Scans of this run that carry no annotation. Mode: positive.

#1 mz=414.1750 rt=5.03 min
{"mz": [207.0639, 234.0813, 396.2318, 397.2552, 348.1634, 265.1057, 300.1929, 149.0234, 211.0032, 290.8219, 213.2075, 221.0848, 396.2536, 245.0329, 175.0739, 368.1853, 114.0895, 288.1613],
 "ab": [100, 36, 36, 33, 31, 29, 29, 26, 26, 26, 25, 25, 25, 24, 23, 23, 23, 23]}

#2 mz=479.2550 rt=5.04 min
{"mz": [305.1014, 421.1100, 207.0659, 149.0317, 265.1099, 460.7726, 207.0755, 209.9622, 304.1596, 434.1968, 265.0996, 180.0986, 95.0871, 305.1168, 199.0794, 284.0929, 263.0085, 279.2096],
 "ab": [100, 62, 57, 31, 27, 26, 25, 25, 22, 20, 20, 19, 18, 17, 17, 17, 17, 16]}

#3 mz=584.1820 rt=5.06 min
{"mz": [302.0907, 264.0638, 265.1084, 443.1448, 207.0640, 281.0354, 204.9839, 206.0202, 235.0426, 263.0262, 303.0931, 487.0879, 207.0741, 265.0659, 444.1515, 545.1334, 411.0470, 226.0381],
 "ab": [100, 41, 18, 14, 9, 9, 9, 8, 7, 6, 6, 6, 4, 2, 2, 2, 1, 1]}

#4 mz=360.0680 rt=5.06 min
{"mz": [204.9822, 207.0696, 149.0293, 149.0207, 258.9947, 184.1399, 167.0408, 263.0212, 258.9832, 154.9666, 317.0322, 278.1735, 277.1641, 213.0130, 257.0900, 191.1236, 160.0484, 105.0368],
 "ab": [100, 72, 69, 53, 18, 18, 17, 16, 16, 15, 15, 14, 13, 11, 11, 11, 10, 9]}

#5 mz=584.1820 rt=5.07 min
{"mz": [302.0903, 264.0641, 265.1106, 443.1454, 207.0650, 206.0242, 204.9822, 487.0980, 235.0449, 263.0262, 281.0291, 303.0945, 545.1528, 443.6646, 302.1139, 235.0676, 303.0861, 266.1064],
 "ab": [100, 44, 23, 16, 15, 15, 13, 9, 8, 7, 6, 5, 3, 3, 3, 3, 3, 3]}

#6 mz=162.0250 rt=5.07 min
{"mz": [65.0399, 121.0300, 75.0242, 91.0524, 79.0616, 93.0419, 145.1129, 67.0581, 93.0308, 115.0484, 146.0975, 103.0147, 93.0365, 111.0456, 115.0566, 103.0223, 103.0594, 106.0758],
 "ab": [100, 38, 36, 36, 12, 10, 10, 10, 9, 9, 8, 8, 8, 6, 6, 5, 5, 5]}

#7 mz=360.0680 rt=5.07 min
{"mz": [207.0643, 149.0215, 204.9851, 204.9766, 149.0296, 258.9925, 197.0521, 231.0289, 208.0739, 290.2336, 207.0792, 299.6886, 231.0137, 110.9793, 121.0307, 279.1342, 190.0927, 320.1579],
 "ab": [100, 94, 63, 58, 55, 50, 34, 33, 23, 15, 15, 14, 14, 14, 13, 13, 12, 12]}

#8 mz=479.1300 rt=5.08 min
{"mz": [207.0661, 305.0987, 421.1037, 149.0213, 421.1270, 305.1156, 273.0958, 265.1052, 422.1257, 403.1174, 273.1090, 403.1002, 247.0615, 463.2995, 422.1090, 363.0773, 356.1806, 298.0816],
 "ab": [100, 67, 53, 44, 34, 31, 30, 29, 27, 18, 17, 13, 12, 11, 9, 9, 8, 8]}

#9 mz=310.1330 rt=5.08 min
{"mz": [237.1133, 279.0968, 228.1028, 112.1121, 188.1499, 210.0703, 58.0737, 292.1295, 228.1355, 263.0365, 163.0592, 225.0591, 268.1127, 147.0426, 149.0147, 166.8810, 228.1167, 105.0391],
 "ab": [100, 88, 76, 73, 73, 54, 50, 50, 49, 48, 47, 46, 45, 43, 40, 40, 40, 39]}

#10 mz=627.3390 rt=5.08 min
{"mz": [597.2972, 173.0590, 569.3184, 489.7943, 307.1603, 201.0645],
 "ab": [100, 73, 72, 66, 57, 56]}

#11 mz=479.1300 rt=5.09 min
{"mz": [421.1077, 207.0635, 305.0970, 421.1246, 273.0974, 265.1108, 403.0995, 331.1219, 273.1101, 363.0710, 149.0247, 205.9847, 265.0994, 422.1068, 420.1772, 422.1210, 123.0825, 377.3035],
 "ab": [100, 58, 56, 48, 42, 26, 18, 16, 15, 14, 13, 11, 10, 9, 8, 8, 8, 8]}

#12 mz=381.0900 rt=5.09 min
{"mz": [149.0239, 207.0674, 189.0559, 150.0271, 111.0446, 121.0282, 208.0713, 157.0493, 175.0433, 133.0289, 167.0345, 99.0089],
 "ab": [100, 17, 13, 5, 4, 4, 2, 2, 1, 1, 1, 1]}

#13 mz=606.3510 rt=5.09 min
{"mz": [87.0436, 133.0869, 606.3480, 89.0606, 177.1099, 87.0508, 131.0701, 221.1399, 279.0743, 177.1198, 575.2970, 88.0485, 382.2018, 589.3438, 208.0701, 209.1047, 217.0934, 588.2534],
 "ab": [100, 55, 29, 27, 24, 15, 14, 13, 13, 12, 11, 10, 9, 8, 7, 7, 7, 7]}

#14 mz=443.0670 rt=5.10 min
{"mz": [160.9832, 219.0301, 269.0413, 367.0386, 219.0193, 425.0941, 229.0442, 171.0083, 305.1154, 160.9911, 229.0730, 207.0663, 149.0323, 367.0551, 425.0752, 132.9863, 207.0766, 261.0750],
 "ab": [100, 76, 76, 48, 47, 46, 43, 40, 36, 36, 30, 29, 28, 27, 26, 25, 23, 22]}

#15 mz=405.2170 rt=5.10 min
{"mz": [365.1954, 207.0674, 213.0711, 139.0763, 307.1557, 208.9877, 96.0844, 347.1435, 149.0227, 114.0937, 125.9866, 243.2104, 123.0857, 155.0331, 112.1174, 165.1048, 265.1080, 370.2496],
 "ab": [100, 69, 65, 39, 34, 27, 25, 25, 25, 25, 25, 24, 24, 22, 21, 21, 20, 20]}

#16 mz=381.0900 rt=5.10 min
{"mz": [149.0237, 207.0654, 189.0566, 150.0300, 111.0441, 121.0304, 208.0690, 157.0466, 167.0344, 157.0544, 121.0239, 265.1141, 99.0082],
 "ab": [100, 21, 11, 5, 5, 2, 2, 2, 1, 1, 1, 1, 1]}

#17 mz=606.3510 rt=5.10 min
{"mz": [87.0443, 133.0864, 219.1235, 177.1094, 89.0602, 589.3350, 531.2061, 606.3492, 131.0690, 143.1033, 263.1545, 221.1378, 511.0892, 540.2183, 221.1494, 253.1318, 588.3373, 131.0797],
 "ab": [100, 57, 29, 28, 25, 14, 10, 10, 8, 8, 8, 7, 6, 6, 5, 5, 5, 5]}

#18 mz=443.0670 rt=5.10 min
{"mz": [229.0491, 367.0417, 269.0409, 219.0203, 207.0657, 149.0222, 160.9776, 237.0410, 425.2331, 280.1576, 425.0863, 368.0463, 171.0077, 343.1744, 210.9969, 160.9888, 219.0351, 201.0171],
 "ab": [100, 78, 78, 73, 59, 36, 31, 25, 23, 20, 19, 18, 18, 17, 17, 16, 16, 14]}

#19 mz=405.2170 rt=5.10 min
{"mz": [365.1955, 207.0633, 213.0720, 149.0312, 99.0626, 213.0827, 215.0988, 365.2133, 112.1181, 387.1837, 149.0204, 289.1366, 347.1624, 181.0721, 324.2205, 136.1013, 208.0632, 214.0763],
 "ab": [100, 82, 73, 67, 54, 52, 33, 32, 31, 29, 28, 28, 26, 25, 24, 23, 22, 20]}

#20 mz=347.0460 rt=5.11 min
{"mz": [149.0239, 207.0679, 171.0091, 265.1609, 229.0487, 133.0649, 307.1619, 161.0611, 307.1503, 156.0270, 269.0996, 209.1269, 183.0861, 266.1509, 265.1138, 150.0244, 205.1814, 225.1298],
 "ab": [100, 67, 38, 31, 31, 20, 19, 19, 15, 14, 12, 8, 8, 7, 7, 7, 6, 6]}

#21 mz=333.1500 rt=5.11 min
{"mz": [204.9817, 333.1476, 119.0915, 97.0720, 116.0354, 251.1070, 201.1644, 199.1577, 149.0243, 247.8810, 222.9906, 120.0877, 121.1026, 99.0297, 139.1101, 98.1060, 253.2041, 83.0483],
 "ab": [100, 17, 16, 14, 13, 12, 11, 11, 11, 11, 10, 9, 9, 9, 8, 8, 8, 8]}

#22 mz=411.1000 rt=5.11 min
{"mz": [237.0745, 215.0938, 197.0493, 157.0486, 149.0219, 238.0825, 207.0698, 207.0565, 216.0973, 197.0351, 326.1974, 167.0405, 285.0675, 108.0884, 270.1482, 318.2183, 352.1728, 207.0815],
 "ab": [100, 94, 91, 68, 44, 40, 26, 23, 21, 19, 19, 19, 18, 17, 17, 16, 16, 16]}

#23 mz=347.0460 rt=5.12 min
{"mz": [149.0245, 207.0650, 229.0560, 229.0448, 171.0048, 307.1503, 171.0133, 161.0631, 150.0250, 133.0666, 117.0714, 307.1622, 221.1299, 306.1353, 208.1770, 139.0534, 208.0670, 231.0427],
 "ab": [100, 43, 13, 11, 11, 10, 7, 6, 5, 4, 4, 4, 3, 3, 3, 3, 3, 3]}

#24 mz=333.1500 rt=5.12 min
{"mz": [204.9815, 162.0061, 189.0030, 251.1104, 190.0958, 205.9846, 199.1569, 147.1275, 247.1723, 105.0357, 98.0216, 239.1554, 234.1541, 269.0088, 181.1203, 233.1091, 306.1252, 239.1402],
 "ab": [100, 25, 22, 20, 18, 18, 16, 14, 14, 13, 13, 13, 12, 12, 12, 12, 11, 10]}

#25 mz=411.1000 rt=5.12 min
{"mz": [237.0749, 215.0912, 197.0418, 207.0687, 157.0558, 157.0486, 149.0257, 394.2404, 197.0548, 215.1124, 315.3174, 367.2293, 353.0770, 353.0901, 301.2103, 394.2532, 179.0421, 179.0337],
 "ab": [100, 55, 33, 27, 25, 21, 21, 14, 13, 12, 10, 10, 9, 9, 9, 9, 9, 8]}

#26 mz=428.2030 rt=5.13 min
{"mz": [123.0576, 175.1103, 411.1971, 175.1221, 167.0393, 114.0952, 149.0271, 162.1423, 266.1145, 157.1049, 130.0799, 339.2467, 165.0997, 112.1167, 226.1334, 207.0553, 240.0873, 113.1170],
 "ab": [100, 70, 26, 24, 21, 16, 13, 12, 12, 12, 12, 12, 11, 11, 10, 10, 10, 9]}

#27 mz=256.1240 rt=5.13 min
{"mz": [111.0451, 83.0854, 170.1161, 87.0114, 129.0544, 157.0499, 157.0632, 99.0084, 201.1093, 98.0266, 85.0275, 238.1599, 100.1088, 146.0914, 59.0561, 228.0926, 174.0685, 183.1085],
 "ab": [100, 34, 24, 24, 24, 23, 18, 17, 17, 14, 14, 12, 11, 11, 10, 10, 10, 9]}

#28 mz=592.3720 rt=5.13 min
{"mz": [133.0881, 207.0655, 575.3691, 177.1144, 89.0595, 149.0259, 167.0316, 445.0243, 167.0407, 113.0996, 283.1721, 87.0473, 576.3674, 503.0668, 337.0420, 265.1080, 447.0209, 557.3598],
 "ab": [100, 45, 45, 32, 22, 21, 20, 20, 14, 12, 11, 9, 9, 9, 8, 8, 8, 8]}

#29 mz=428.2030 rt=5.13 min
{"mz": [175.1115, 123.0564, 163.9555, 411.1276, 283.2487, 393.2932, 370.2182, 310.1184, 157.0974, 80.0522, 207.0712, 174.1468, 159.0931, 234.1550, 114.0876, 280.9851, 312.1562, 227.1770],
 "ab": [100, 81, 25, 18, 17, 15, 15, 14, 14, 14, 14, 13, 13, 13, 12, 12, 12, 12]}

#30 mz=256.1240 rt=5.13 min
{"mz": [111.0457, 157.0513, 99.0071, 87.0478, 83.0832, 83.0887, 170.1228, 129.0541, 115.0609, 131.9682, 85.0286, 98.0257, 168.0885, 84.0947, 100.1100, 105.0711, 170.1115, 99.0303],
 "ab": [100, 79, 39, 31, 30, 29, 26, 20, 16, 16, 15, 14, 11, 10, 9, 9, 9, 8]}

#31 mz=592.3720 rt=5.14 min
{"mz": [207.0679, 167.0352, 133.0836, 445.0182, 149.0237, 133.0906, 177.1101, 239.1486, 575.3511, 89.0602, 427.0143, 143.1065, 177.1187, 150.0344, 225.0759, 575.3809, 214.0228, 281.0015],
 "ab": [100, 39, 36, 35, 35, 31, 23, 20, 20, 19, 16, 15, 15, 15, 14, 13, 10, 10]}

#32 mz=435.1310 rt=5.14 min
{"mz": [149.0257, 207.0668, 337.0168, 338.0205, 227.0567, 413.0708, 265.1095, 167.0363, 337.0337, 339.0156, 247.0457, 178.1043, 305.1039, 208.0775, 150.0282, 198.0391, 247.0565, 208.0682],
 "ab": [100, 62, 22, 18, 17, 17, 15, 13, 12, 10, 9, 8, 6, 6, 5, 5, 5, 5]}

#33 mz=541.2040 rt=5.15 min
{"mz": [393.2099, 210.1519, 114.0902, 394.2214, 524.3787, 523.3864, 228.1612, 394.2047, 410.2991, 166.1322, 300.2628, 259.1012, 227.1774, 300.2764, 411.2899, 492.1863, 239.1718, 495.5713],
 "ab": [100, 17, 14, 13, 13, 11, 11, 9, 9, 8, 7, 7, 7, 6, 6, 6, 5, 5]}

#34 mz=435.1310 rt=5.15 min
{"mz": [207.0667, 149.0269, 337.0210, 149.0194, 247.0465, 406.7203, 265.1080, 252.2084, 265.0497, 338.0338, 413.0801, 198.0508, 161.0448, 248.0778, 208.0819, 287.1073, 338.0140, 167.0372],
 "ab": [100, 89, 55, 34, 28, 26, 20, 18, 15, 14, 14, 13, 12, 12, 11, 10, 10, 10]}

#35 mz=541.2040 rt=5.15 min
{"mz": [393.2089, 210.1531, 410.2957, 523.3885, 228.1605, 525.3745, 524.3895, 441.8239, 300.2785, 273.1032, 300.2638, 394.2045, 524.4055, 263.0127, 393.2289, 228.1721, 411.3141, 266.2077],
 "ab": [100, 35, 25, 20, 19, 17, 17, 16, 14, 14, 14, 12, 12, 12, 12, 11, 11, 10]}

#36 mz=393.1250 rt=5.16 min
{"mz": [273.0982, 215.0557, 375.1921, 335.1109, 294.1745, 289.1114, 219.1011, 207.0745, 149.0188, 375.1681, 111.0193, 277.1429, 335.2536, 333.1819, 211.0884, 143.0351, 114.1000, 107.0947],
 "ab": [100, 69, 42, 33, 32, 27, 26, 26, 24, 23, 22, 20, 20, 20, 19, 18, 18, 18]}

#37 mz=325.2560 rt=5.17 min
{"mz": [208.1700, 226.1797, 243.2062, 209.1758, 227.1892, 95.0869, 112.1158, 243.1246, 131.0892, 225.2009, 105.0709, 209.1496, 173.1318, 120.0803, 128.0702, 174.1356, 244.2100, 316.1189],
 "ab": [100, 33, 15, 10, 4, 3, 2, 2, 2, 2, 2, 2, 2, 2, 2, 2, 2, 2]}

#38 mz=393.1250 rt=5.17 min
{"mz": [215.0511, 289.1058, 215.0613, 312.1389, 273.1034, 129.0726, 223.0922, 124.1308, 150.0296, 241.0472, 273.0920, 103.0570, 305.1742, 248.0555, 98.0659, 114.0934, 107.0532, 290.1017],
 "ab": [100, 79, 74, 35, 27, 25, 23, 22, 20, 19, 19, 18, 18, 15, 15, 14, 13, 13]}

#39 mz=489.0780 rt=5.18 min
{"mz": [377.0841, 367.0669, 349.0842, 349.1015, 378.0910, 105.0370, 355.1021, 329.1021, 149.0261, 201.0538, 265.1023, 179.0715, 342.2030, 267.1654, 333.0956, 164.0856, 141.0264, 292.2130],
 "ab": [100, 26, 11, 11, 9, 8, 8, 7, 7, 6, 6, 5, 5, 5, 5, 4, 4, 4]}

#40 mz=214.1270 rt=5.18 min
{"mz": [185.1217, 171.1059, 184.1131, 199.1363, 170.0920, 142.0637, 200.1532, 186.1352, 93.9926, 136.0382, 198.1279, 167.0914, 90.9018, 160.9952, 154.0737, 186.1247, 115.0528, 170.1010],
 "ab": [100, 14, 12, 9, 6, 5, 5, 4, 4, 4, 4, 4, 4, 4, 4, 4, 3, 3]}

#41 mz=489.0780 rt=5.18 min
{"mz": [377.0862, 378.0856, 367.0679, 105.0328, 179.0693, 201.0547, 313.0883, 313.0685, 349.0799, 179.0836, 375.2988, 168.1609, 199.0228, 259.0639, 83.0551, 167.0443, 414.1263, 368.0721],
 "ab": [100, 18, 15, 8, 7, 5, 5, 4, 4, 4, 4, 3, 3, 3, 3, 3, 3, 3]}

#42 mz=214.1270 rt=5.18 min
{"mz": [185.1212, 171.1049, 168.0910, 170.0965, 93.9880, 186.1132, 172.1128, 157.1164, 94.0004, 198.1276, 186.1320, 91.0577, 199.1420, 158.0954, 200.1192, 86.0048, 119.0913, 142.0685],
 "ab": [100, 14, 12, 11, 11, 9, 8, 8, 7, 7, 7, 7, 7, 7, 6, 6, 6, 6]}

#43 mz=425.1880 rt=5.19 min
{"mz": [408.2258, 229.0676, 208.1165, 280.0092, 294.1339, 182.1271, 149.0336, 407.1676, 262.1312, 147.0611, 247.0121, 321.0697, 293.0232, 425.1844, 210.1472, 344.1552, 309.1124, 181.1256],
 "ab": [100, 67, 66, 66, 52, 49, 46, 46, 41, 41, 39, 38, 36, 35, 34, 33, 32, 30]}

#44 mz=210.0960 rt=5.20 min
{"mz": [195.1032, 195.1122, 196.1087, 194.0948, 152.0688, 181.0887, 208.1135, 165.0826, 165.0712, 167.0805, 181.1015, 105.0385, 182.1002, 210.0974, 152.0539, 79.0161, 96.0490, 178.0771],
 "ab": [100, 37, 32, 23, 11, 9, 7, 6, 5, 5, 5, 5, 5, 5, 4, 3, 3, 3]}

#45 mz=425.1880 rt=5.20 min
{"mz": [229.0744, 204.9878, 294.1331, 271.1839, 149.0246, 276.1907, 305.1639, 193.0699, 138.0947, 262.0640, 321.1653, 112.1173, 174.9923, 178.9698, 322.1609, 177.1346, 157.0768, 339.0374],
 "ab": [100, 63, 63, 50, 48, 48, 43, 37, 36, 36, 35, 34, 33, 33, 33, 33, 32, 31]}

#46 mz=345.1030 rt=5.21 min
{"mz": [305.1002, 273.1663, 305.1434, 255.1537, 149.0231, 119.0887, 274.1759, 215.1283, 256.1675, 152.0666, 133.0701, 163.0598, 213.2013, 283.1354, 286.2342, 118.0648, 125.0681, 256.9404],
 "ab": [100, 83, 18, 14, 13, 13, 12, 12, 11, 10, 10, 9, 9, 9, 9, 8, 8, 6]}

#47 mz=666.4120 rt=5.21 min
{"mz": [133.0870, 147.1015, 177.1151, 103.0761, 103.0832, 147.1106, 59.0470, 384.0585, 487.2565, 589.2714, 89.0629, 309.1974, 499.3499, 517.5908, 387.9835, 117.0893, 389.1237, 648.7075],
 "ab": [100, 65, 56, 49, 26, 22, 19, 19, 19, 18, 18, 15, 15, 15, 14, 13, 13, 13]}

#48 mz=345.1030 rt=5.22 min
{"mz": [273.1685, 305.1021, 305.1138, 103.0851, 274.1781, 97.0693, 114.0984, 192.1432, 149.0691, 264.1516, 189.0096, 181.0662, 265.1920, 246.1458, 255.1608, 107.0495, 321.0833, 159.1107],
 "ab": [100, 35, 16, 11, 8, 7, 5, 5, 5, 4, 4, 4, 4, 4, 4, 4, 4, 4]}

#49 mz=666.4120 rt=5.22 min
{"mz": [177.1156, 133.0839, 147.1009, 666.4151, 103.0727, 89.0583, 649.4119, 633.3405, 433.2210, 661.7510, 459.2510, 415.1761, 295.2116, 147.1067, 219.1212, 430.0234, 103.0838, 207.0731],
 "ab": [100, 77, 63, 59, 50, 48, 42, 39, 39, 35, 34, 33, 28, 27, 27, 27, 26, 24]}

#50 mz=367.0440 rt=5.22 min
{"mz": [204.9823, 165.1243, 149.0226, 326.1445, 210.9913, 226.0505, 286.1101, 286.1569, 252.0530, 351.2279, 207.0599, 208.9809, 196.1340, 120.0437, 303.2044, 349.2039, 139.0437, 210.0953],
 "ab": [100, 19, 17, 17, 12, 11, 11, 11, 10, 9, 9, 8, 8, 7, 7, 7, 7, 7]}

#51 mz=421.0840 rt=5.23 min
{"mz": [265.1069, 207.0664, 149.0224, 266.1094, 189.0525, 375.1047, 229.0470, 305.0954, 208.0761, 364.1835, 305.1090, 363.0794, 229.0568],
 "ab": [100, 44, 11, 7, 4, 3, 3, 3, 2, 2, 2, 2, 1]}

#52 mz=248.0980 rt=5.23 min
{"mz": [149.0231, 148.0406, 130.0295, 121.0307, 145.0649, 150.0240, 150.0332, 83.0846, 93.0338, 55.0566, 131.0869, 115.0548, 102.0342, 145.0761, 149.0491, 159.0821, 218.1000],
 "ab": [100, 40, 31, 11, 6, 3, 3, 2, 2, 2, 2, 2, 1, 1, 1, 1, 1]}

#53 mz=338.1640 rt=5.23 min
{"mz": [257.1352, 257.1252, 256.0795, 135.0864, 280.1708, 320.1750, 233.0956, 309.2227, 321.1727, 238.0881, 175.1112, 256.1314, 257.1134, 292.0917, 138.0682, 151.0535, 197.0820, 268.0706],
 "ab": [100, 63, 52, 50, 49, 48, 47, 44, 42, 39, 38, 36, 36, 36, 34, 34, 33, 33]}

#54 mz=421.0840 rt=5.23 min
{"mz": [265.1073, 207.0663, 149.0248, 189.0568, 229.0463, 305.1055, 266.1089, 375.1021, 266.1252, 215.0557, 305.0904, 212.0982, 317.0657, 230.0516, 363.1824, 208.0765, 215.0951, 247.0663],
 "ab": [100, 43, 9, 8, 7, 5, 4, 4, 2, 2, 2, 1, 1, 1, 1, 1, 1, 1]}

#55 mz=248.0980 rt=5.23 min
{"mz": [149.0234, 130.0287, 148.0400, 121.0270, 150.0308, 145.0648, 150.0228, 93.0344, 131.0304, 102.0359, 83.0844, 149.0471, 83.0939],
 "ab": [100, 39, 34, 8, 4, 3, 3, 2, 2, 2, 2, 1, 1]}

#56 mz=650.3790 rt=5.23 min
{"mz": [133.0860, 87.0425, 87.0486, 89.0613, 131.0693, 219.1162, 177.1092, 633.3500, 459.1127, 89.0562, 281.1256, 219.1264, 175.0949, 547.3515, 368.0992, 540.4410, 316.2553, 367.1804],
 "ab": [100, 77, 55, 27, 24, 16, 16, 16, 14, 13, 11, 11, 10, 10, 10, 9, 8, 8]}

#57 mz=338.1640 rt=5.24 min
{"mz": [257.1284, 225.1215, 238.1265, 322.1248, 321.1412, 114.0942, 270.1062, 293.1841, 255.0693, 285.0782, 149.0536, 268.0777, 95.0932, 247.0084, 117.0351, 281.1947, 141.0060, 219.1395],
 "ab": [100, 59, 53, 48, 46, 34, 34, 31, 31, 31, 29, 28, 28, 28, 28, 27, 25, 25]}

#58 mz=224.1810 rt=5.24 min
{"mz": [209.1196, 208.1107, 142.1336, 209.1315, 100.1123, 56.9422, 101.9541, 149.0284, 121.0275, 81.0592, 180.0879, 83.0878, 209.0979, 97.9724, 60.0614, 210.1269, 96.0806, 124.8980],
 "ab": [100, 77, 44, 32, 24, 10, 9, 6, 5, 5, 5, 5, 5, 5, 5, 5, 4, 4]}

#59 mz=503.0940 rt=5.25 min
{"mz": [391.1013, 367.0664, 392.1125, 392.0977, 327.0968, 215.0604, 326.0819, 347.1206, 303.0852, 159.0753, 126.0953, 363.1023, 263.1215, 193.0907, 368.0887, 307.1233, 207.0706, 365.2794],
 "ab": [100, 23, 14, 11, 4, 4, 3, 3, 3, 2, 2, 2, 2, 2, 2, 2, 2, 2]}

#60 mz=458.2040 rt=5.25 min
{"mz": [321.2505, 206.0420, 416.2135, 254.2099, 458.2052, 400.1339, 112.1213, 147.0458, 233.0804, 371.2455, 265.1097, 282.1622, 135.0787, 295.1806, 303.1298, 342.1034, 177.1474, 416.2527],
 "ab": [100, 88, 51, 46, 41, 39, 38, 34, 34, 34, 33, 33, 28, 28, 27, 27, 24, 24]}

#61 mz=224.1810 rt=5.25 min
{"mz": [208.1128, 209.1185, 142.1333, 209.1271, 97.9713, 182.0975, 210.1236, 83.0847, 194.1077, 195.1078, 121.0344, 114.0945, 79.0560, 152.0657, 135.0841, 121.0408, 211.1328, 101.9485],
 "ab": [100, 72, 47, 30, 23, 13, 12, 11, 10, 10, 9, 9, 6, 6, 6, 6, 6, 5]}

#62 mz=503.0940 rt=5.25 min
{"mz": [391.1018, 392.1061, 367.0613, 162.0941, 332.8375, 264.1667, 415.0322, 207.0640, 319.2197, 113.0196, 212.0585, 215.0737, 300.2102, 349.1886, 191.0299, 327.0826, 473.3114, 159.0399],
 "ab": [100, 16, 15, 5, 4, 4, 3, 3, 3, 3, 3, 3, 3, 3, 3, 3, 3, 2]}

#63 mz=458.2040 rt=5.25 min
{"mz": [321.2556, 321.2416, 458.2005, 286.0858, 415.2220, 225.1462, 426.4777, 206.0586, 133.0864, 398.2298, 254.2112, 207.0650, 198.0041, 325.2530, 376.1374, 203.0571, 448.0715, 206.0468],
 "ab": [100, 34, 32, 31, 26, 17, 17, 16, 16, 16, 14, 13, 13, 13, 12, 11, 11, 11]}

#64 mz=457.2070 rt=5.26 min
{"mz": [149.0195, 207.0680, 157.0529, 428.7326, 428.2332, 428.2185, 114.0966, 237.1126, 440.2753, 334.2148, 429.2606, 348.1797, 245.0092, 291.1652, 439.2498, 251.1744, 266.1844, 147.0449],
 "ab": [100, 81, 75, 65, 60, 55, 45, 41, 37, 35, 35, 34, 31, 29, 29, 28, 27, 23]}

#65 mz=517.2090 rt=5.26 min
{"mz": [270.1106, 171.0057, 271.1085, 172.0104, 481.0918, 122.0991, 481.1214, 454.0949, 262.0718, 137.0021, 139.0820, 259.1750, 329.1221, 396.1522, 207.0649, 429.2327, 143.0870, 508.6063],
 "ab": [100, 85, 6, 4, 4, 4, 4, 3, 3, 3, 3, 3, 3, 3, 3, 3, 3, 2]}

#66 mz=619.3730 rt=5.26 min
{"mz": [133.0907, 89.0605, 133.0822, 177.1162, 283.1749, 177.1090, 598.8912, 143.1058, 175.0930, 415.2434, 601.1570, 131.0723, 117.0920, 264.1478, 141.0928, 187.1320, 421.1725, 570.3148],
 "ab": [100, 55, 54, 49, 17, 16, 13, 12, 11, 11, 10, 10, 10, 10, 9, 8, 8, 8]}

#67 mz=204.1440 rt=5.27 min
{"mz": [146.0963, 160.1150, 147.1021, 134.0988, 174.1238, 106.0305, 132.0849, 174.1343, 161.1199, 147.0933, 188.1443, 106.0388, 133.0956, 159.1097, 133.0859, 78.0385, 164.0630, 105.0716],
 "ab": [100, 19, 13, 10, 8, 8, 7, 7, 6, 5, 5, 4, 4, 4, 4, 4, 4, 4]}

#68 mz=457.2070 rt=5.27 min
{"mz": [149.0215, 157.0502, 428.7424, 147.1230, 199.1132, 176.1195, 149.0315, 428.2199, 375.1982, 114.0940, 215.1018, 150.0287, 403.1734, 87.0467, 311.2033, 266.1167, 222.1348, 207.0638],
 "ab": [100, 78, 49, 29, 27, 26, 26, 25, 24, 22, 22, 21, 21, 20, 20, 20, 19, 19]}

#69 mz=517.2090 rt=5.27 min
{"mz": [270.1114, 171.0055, 122.0940, 172.0074, 271.1175, 268.2173, 102.0685, 151.0775, 337.1773, 391.1588, 499.2099, 112.1133, 341.1260, 172.0237, 225.0868, 257.0831, 203.0526, 517.2093],
 "ab": [100, 59, 11, 10, 7, 6, 6, 5, 5, 5, 5, 5, 5, 5, 5, 4, 4, 4]}

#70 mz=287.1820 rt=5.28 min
{"mz": [123.0555, 106.0293, 205.1341, 78.0346, 105.0454, 124.0605, 83.0877, 107.0357, 206.1388],
 "ab": [100, 48, 13, 12, 5, 5, 2, 1, 1]}

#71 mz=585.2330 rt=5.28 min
{"mz": [437.2353, 438.2422, 340.1608, 346.2323, 430.1267, 479.1317, 438.2269, 539.2487, 106.8764, 422.0780, 456.5420, 108.0570, 483.2111],
 "ab": [100, 10, 4, 4, 4, 4, 4, 3, 3, 3, 3, 3, 3]}

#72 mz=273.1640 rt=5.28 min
{"mz": [167.1544, 107.0522, 150.1331, 107.0456, 150.1220, 174.0881, 68.0519, 168.1608, 168.1536, 174.1000, 85.0759, 110.0210, 151.1283, 91.0607, 105.0319, 149.0786, 108.0543, 119.0589],
 "ab": [100, 22, 13, 8, 8, 4, 4, 4, 3, 3, 3, 2, 2, 2, 2, 2, 2, 2]}

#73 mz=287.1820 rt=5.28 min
{"mz": [123.0556, 106.0295, 205.1350, 78.0349, 105.0444, 124.0599, 205.1459, 107.0330, 83.0850, 206.1385],
 "ab": [100, 50, 13, 11, 5, 4, 3, 2, 2, 1]}

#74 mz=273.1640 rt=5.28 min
{"mz": [167.1539, 150.1273, 107.0487, 107.0553, 174.0927, 168.1553, 85.0750, 216.0651, 85.0806, 68.0522, 95.0131, 120.0432, 119.0885, 105.0331, 151.1265, 77.0379, 175.0921, 148.0766],
 "ab": [100, 24, 19, 8, 7, 6, 6, 4, 4, 4, 4, 3, 3, 2, 2, 2, 2, 2]}

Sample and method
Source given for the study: cover crops
Preparation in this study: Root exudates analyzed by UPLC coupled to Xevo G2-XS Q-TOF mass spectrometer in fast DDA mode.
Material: root exudate
Project: CoverCrop RootExudates LCMS/MS DDA
Tags: cover crops
